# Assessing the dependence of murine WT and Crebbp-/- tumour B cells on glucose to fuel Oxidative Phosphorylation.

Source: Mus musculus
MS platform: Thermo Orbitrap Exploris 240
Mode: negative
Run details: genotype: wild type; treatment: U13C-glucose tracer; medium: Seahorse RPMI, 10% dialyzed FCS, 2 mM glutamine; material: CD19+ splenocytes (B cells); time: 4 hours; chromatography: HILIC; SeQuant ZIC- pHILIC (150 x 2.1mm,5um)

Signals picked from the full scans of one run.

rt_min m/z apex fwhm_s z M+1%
0.08 81.046 1.9e6 3 - -
0.08 135.093 1.7e6 15 - -
0.11 157.123 8.5e5 20 - -
0.16 81.046 1.9e6 8 - -
0.16 163.062 1.4e6 10 - -
0.22 80.965 8.2e5 6 - -
0.28 81.046 2.0e6 9 - -
0.28 135.093 1.7e6 4 - -
0.28 237.124 7.1e5 5 - -
0.32 186.104 8.1e5 15 - -
0.33 81.046 1.8e6 7 - -
0.33 80.965 8.6e5 9 - -
0.35 135.093 1.6e6 4 - -
0.37 163.062 1.4e6 4 - -
0.38 94.981 9.2e5 5 - -
0.40 81.046 1.8e6 5 - -
0.41 237.124 7.3e5 8 - -
0.43 80.965 8.7e5 4 - -
0.48 135.093 1.6e6 14 - -
0.53 81.046 1.9e6 9 - -
0.56 81.046 1.9e6 3 - -
0.57 157.123 8.3e5 18 - -
0.64 81.046 1.9e6 10 - -
0.64 186.104 8.2e5 20 - -
0.64 237.124 7.4e5 14 - -
0.69 81.046 1.9e6 7 - -
0.73 94.981 9.3e5 6 1 2
0.75 157.123 8.0e5 6 - -
0.86 94.981 9.4e5 9 - -
0.88 81.046 1.9e6 7 - -
0.88 80.965 8.7e5 28 - -
0.90 157.123 8.3e5 11 - -
0.93 81.046 2.0e6 6 - -
0.94 163.062 1.5e6 8 - -
1.02 94.981 1.0e6 6 - -
1.02 157.123 8.2e5 7 - -
1.04 163.062 1.4e6 6 - -
1.10 157.123 8.0e5 4 - -
1.12 81.046 1.9e6 4 - -
1.12 94.981 8.9e5 7 - -
1.15 163.062 1.4e6 7 - -
1.20 885.550 4.6e6 10 1 49
1.20 834.529 2.9e6 9 1 55
1.20 810.530 1.8e6 11 1 51
1.20 135.093 1.7e6 7 - -
1.20 786.529 1.7e6 11 1 45
1.20 157.123 8.9e5 8 - -
1.20 883.534 6.7e5 12 1 55
1.21 186.104 8.3e5 28 - -
1.21 857.519 8.1e5 12 1 54
1.26 790.540 7.9e5 17 - -
1.27 746.513 2.3e6 18 1 71
1.27 738.508 1.1e6 18 1 51
1.27 281.249 1.1e6 16 1 21
1.29 766.540 2.6e6 20 1 48
1.29 298.943 1.8e6 9 1 6
1.29 297.153 1.2e6 12 1 20
1.29 764.525 8.8e5 17 1 45
1.29 750.545 7.1e5 21 1 48
1.30 265.148 1.2e7 10 1 13
1.30 311.169 4.7e6 11 1 19
1.30 325.184 4.0e6 12 1 21
1.30 697.291 2.8e6 13 1 43
1.30 842.555 2.2e6 17 1 49
1.30 339.200 1.9e6 12 1 22
1.30 251.096 1.7e6 8 1 9
1.30 762.508 1.0e6 17 - -
1.30 293.179 9.2e5 10 1 13
1.30 870.587 8.5e5 20 1 56
1.30 209.085 8.0e5 8 - -
1.30 309.174 6.4e5 9 - -
1.32 81.046 2.4e6 29 - -
1.32 818.556 2.4e6 18 1 48
1.32 241.217 7.3e5 18 1 20
1.33 255.225 1.9e6 16 1 13
1.33 722.513 1.8e6 19 1 44
1.33 868.571 6.7e5 16 - -
1.33 255.221 6.7e5 14 - -
1.35 283.264 1.7e8 17 1 20
1.35 227.202 2.8e6 14 1 15
1.35 311.296 2.4e6 15 - -
1.35 255.241 1.6e6 11 - -
1.35 80.965 1.1e6 20 - -
1.35 792.539 9.9e5 18 - -
1.35 239.060 9.3e5 11 - -
1.35 70.816 7.5e5 16 - -
1.38 393.278 4.1e6 11 1 26
1.38 202.079 3.6e6 17 1 17
1.38 375.312 8.2e5 17 1 32
1.38 713.574 7.4e5 14 1 46
1.40 695.564 3.6e6 12 1 41
1.40 283.254 1.4e6 16 1 18
1.40 269.249 1.4e6 17 - -
1.40 667.532 1.3e6 12 1 48
1.40 357.301 1.2e6 16 - -
1.40 283.272 1.2e6 11 - -
1.40 694.568 1.0e6 11 - -
1.40 687.578 9.4e5 9 1 41
1.40 329.270 9.3e5 14 1 28
1.40 722.599 8.9e5 10 - -
